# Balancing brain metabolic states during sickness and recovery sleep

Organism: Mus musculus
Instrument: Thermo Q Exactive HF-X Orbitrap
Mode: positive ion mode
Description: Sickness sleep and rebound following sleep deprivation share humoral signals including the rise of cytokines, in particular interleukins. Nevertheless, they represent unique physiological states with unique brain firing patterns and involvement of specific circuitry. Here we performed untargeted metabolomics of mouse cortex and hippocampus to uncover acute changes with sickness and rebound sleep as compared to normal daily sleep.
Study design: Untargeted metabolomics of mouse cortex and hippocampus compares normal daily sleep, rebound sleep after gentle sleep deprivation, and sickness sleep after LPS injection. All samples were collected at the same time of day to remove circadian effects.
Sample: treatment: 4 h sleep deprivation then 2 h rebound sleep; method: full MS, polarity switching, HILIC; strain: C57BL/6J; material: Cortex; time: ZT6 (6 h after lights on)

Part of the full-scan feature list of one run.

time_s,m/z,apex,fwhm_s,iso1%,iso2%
973,350.7763,6.3e5,8,-,-
973,260.8574,5.0e5,8,-,-
973,476.7178,3.3e5,7,-,-
973,558.6632,3.1e5,4,-,-
973,422.8138,3.0e5,8,-,-
973,488.6883,2.6e5,7,-,-
974,298.8133,3.7e6,8,-,-
974,354.7796,1.4e6,9,-,-
974,300.8113,9.7e5,7,-,-
974,436.7252,9.1e5,9,-,-
974,356.7777,5.0e5,9,-,-
974,622.7262,4.8e5,9,-,-
974,406.7427,4.2e5,7,-,-
974,398.7694,4.0e5,9,-,-
974,438.7234,3.8e5,9,-,-
974,560.7259,3.7e5,6,-,-
974,460.7697,3.0e5,9,-,-
974,522.7703,2.7e5,8,-,-
975,171.1128,2.1e6,12,-,-
975,574.6374,3.4e5,8,-,-
975,492.6918,3.3e5,7,-,-
976,276.8314,1.7e6,11,-,-
976,243.9805,9.8e5,17,-,-
976,81.9878,5.6e5,13,-,-
977,232.8417,3.9e6,11,-,-
977,338.8317,3.4e6,11,4,27
977,370.7535,2.5e6,12,-,-
977,376.7874,1.7e6,11,-,-
977,234.8397,1.1e6,10,-,-
977,180.8715,1.1e6,11,-,-
977,414.7433,9.7e5,10,-,-
977,140.9175,9.5e5,12,-,-
977,454.6970,7.0e5,12,-,-
977,676.6562,6.7e5,11,-,-
977,378.7855,6.4e5,11,-,-
977,576.7000,5.8e5,10,34,48
977,440.7858,5.0e5,11,-,-
977,552.6555,3.8e5,12,-,-
977,428.7507,2.9e5,18,-,-
977,614.6557,2.9e5,11,-,-
977,554.6534,2.7e5,11,-,-
978,452.6991,1.5e6,11,-,-
978,238.8756,1.3e6,11,-,-
978,438.7878,1.3e6,11,-,-
978,638.7003,1.1e6,11,-,-
978,372.7516,9.9e5,12,-,-
978,292.8367,9.8e5,20,-,-
978,476.7437,8.7e5,11,-,-
978,538.7441,6.9e5,12,-,-
978,176.8710,5.5e5,9,-,-
978,514.6994,5.4e5,11,-,-
978,640.6982,5.1e5,11,-,-
978,278.8295,5.0e5,11,-,-
978,478.7416,4.4e5,11,-,-
978,416.7413,3.9e5,12,-,-
978,678.6545,3.7e5,9,-,-
978,318.7834,3.5e5,10,-,-
978,510.6635,3.4e5,11,-,-
978,516.6978,3.1e5,10,-,-
978,540.7419,3.0e5,12,-,-
979,254.8809,1.1e6,23,-,-
979,508.6658,5.5e5,12,-,-
979,232.0403,4.8e5,19,-,-
979,590.6112,4.7e5,12,-,-
979,198.9228,4.2e5,19,-,-
979,98.9258,3.5e5,11,-,-
979,738.6562,3.5e5,11,-,-
979,776.6119,3.0e5,10,-,-
979,592.6092,2.9e5,11,-,-
979,288.0066,2.7e5,17,-,-
980,176.8935,3.0e5,8,-,-
981,94.9315,4.3e5,12,-,-
981,252.0494,3.7e5,14,-,-
981,424.7148,2.8e5,15,-,-
983,132.1019,2.4e6,15,-,-
983,132.0880,5.3e5,19,-,-
984,590.7073,3.7e5,16,-,-
984,368.7484,3.7e5,17,-,-
984,560.6287,2.8e5,14,-,-
985,328.7944,2.4e6,18,-,-
985,366.7503,1.0e6,17,-,-
985,490.7510,8.5e5,16,-,-
985,330.7926,6.7e5,18,-,-
985,422.7165,5.3e5,17,-,-
985,504.6622,4.2e5,17,-,-
985,690.6632,3.5e5,15,-,-
986,390.7947,8.2e5,18,-,-
986,466.7066,3.0e5,16,-,-
986,492.7489,2.9e5,16,-,-
986,392.7928,2.7e5,17,-,-
987,290.8386,4.6e6,20,-,-
987,642.6703,3.6e5,9,-,-
987,580.6700,2.6e5,7,-,-
988,504.7583,1.5e6,8,-,-
988,542.7143,9.7e5,9,-,-
988,312.8204,9.3e5,9,-,-
988,350.7763,4.5e5,9,-,-
988,506.7563,4.1e5,7,-,-
988,544.7123,3.7e5,8,-,-
988,756.6341,3.6e5,7,-,-
988,794.5901,3.0e5,6,-,-
988,176.9663,2.9e5,16,-,-
989,466.8025,2.2e6,8,-,-
989,680.7221,5.9e5,8,-,-
989,526.7404,5.9e5,7,-,-
989,718.6779,4.5e5,7,-,-
989,468.8001,4.0e5,8,-,-
989,856.6861,3.0e5,7,-,-
991,194.0845,3.0e6,19,-,-
991,642.7664,8.7e5,8,-,-
991,488.7843,7.5e5,8,-,-
991,176.9668,3.7e5,11,-,-
991,702.7044,2.9e5,7,-,-
992,428.8466,3.0e6,10,3,13
992,274.8647,1.4e6,10,-,-
992,450.8285,1.2e6,9,-,-
992,664.7483,4.9e5,7,-,-
992,818.7300,3.3e5,8,-,-
993,135.1015,3.3e6,7,-,-
993,132.1019,2.7e6,5,-,-
993,236.9089,2.4e6,16,-,-
993,604.8103,1.2e6,9,-,-
993,277.0947,4.8e5,28,-,-
994,626.7924,8.4e5,9,-,-
994,434.8546,4.8e5,14,-,-
994,780.7740,4.6e5,11,-,-
994,610.8183,4.3e5,17,-,-
994,802.7567,3.8e5,8,-,-
994,258.8908,3.2e5,12,-,-
995,390.8907,3.0e6,29,2,-
995,412.8726,2.0e6,20,-,-
996,588.8364,1.3e6,23,-,-
996,742.8182,9.5e5,41,-,-
997,566.8545,1.4e6,38,6,9
997,764.8006,6.2e5,24,-,-
997,786.7827,2.7e5,15,-,-
1000,220.9350,6.9e5,51,-,-
1001,122.0811,2.9e6,17,-,-
1002,104.0705,4.2e6,8,-,-
1002,132.1019,2.5e6,15,-,-
1002,86.0600,1.0e6,71,-,-
1002,91.0542,9.7e5,168,-,-
1002,176.9666,5.6e5,20,-,-
1003,158.9607,2.2e6,15,-,-
1003,152.1281,1.8e6,495,-,-
1004,396.8986,8.3e5,53,-,-
1004,212.0891,3.4e5,19,-,-
1004,147.0764,2.6e5,81,-,-
1006,135.1015,3.0e6,15,-,-
1007,176.9757,7.3e5,61,-,-
1009,217.9977,4.5e6,67,-,-
1009,114.0662,3.1e6,59,-,-
1009,122.0811,2.6e6,12,-,-
1011,212.0896,4.4e5,25,-,-
1012,158.9607,2.3e6,8,-,-
1014,176.9908,5.0e5,9,-,-
1015,124.0968,2.4e6,71,-,-
1015,152.1281,1.6e6,9,-,-
1015,98.9842,1.1e6,29,-,-
1016,135.1015,3.2e6,39,-,-
1016,176.9668,7.1e5,18,-,-
1016,748.8273,3.4e5,61,-,-
1016,193.9926,3.1e5,45,-,-
1018,550.8804,2.8e6,145,-,-
1018,176.9744,1.2e6,16,-,-
1018,572.8623,8.1e5,55,-,-
1018,176.9896,6.1e5,35,-,-
1018,194.0014,5.9e5,14,-,-
1018,176.9767,5.5e5,8,-,-
1019,726.8453,9.6e5,143,-,-
1019,119.0855,3.6e5,205,-,-
1020,374.9166,4.7e6,150,-,-
1020,177.0545,1.1e6,838,-,-
1020,352.9473,2.9e5,41,-,-
1021,132.1019,2.2e6,5,-,-
1021,308.0907,6.4e5,152,-,-
1025,176.9667,6.3e5,18,-,-
1025,212.0891,3.9e5,24,-,-
1027,136.0216,1.4e6,107,-,-
1028,98.9841,1.1e6,14,-,-
1028,176.9512,5.3e5,42,-,-
1028,127.0753,5.1e5,275,-,-
1029,176.9649,2.7e5,19,-,-
1032,122.0811,2.6e6,27,-,-
1032,132.1018,2.5e6,18,-,-
1033,104.0705,4.9e6,30,-,-
1033,114.0661,2.9e6,9,-,-
1033,176.9536,3.1e5,14,-,-
1037,152.1281,1.9e6,52,-,-
1039,212.0892,4.4e5,19,-,-
1039,352.9220,3.2e5,43,-,-
1040,902.8098,4.0e5,130,-,-
1041,176.9667,5.9e5,18,-,-
1042,158.9606,2.5e6,34,-,-
1042,86.0600,1.2e6,41,-,-
1044,529.9021,3.4e5,139,-,-
1044,220.1820,3.1e5,41,-,-
1045,98.9841,1.2e6,25,-,-
1045,195.0877,3.5e5,175,-,-
1047,124.0968,2.2e6,7,-,-
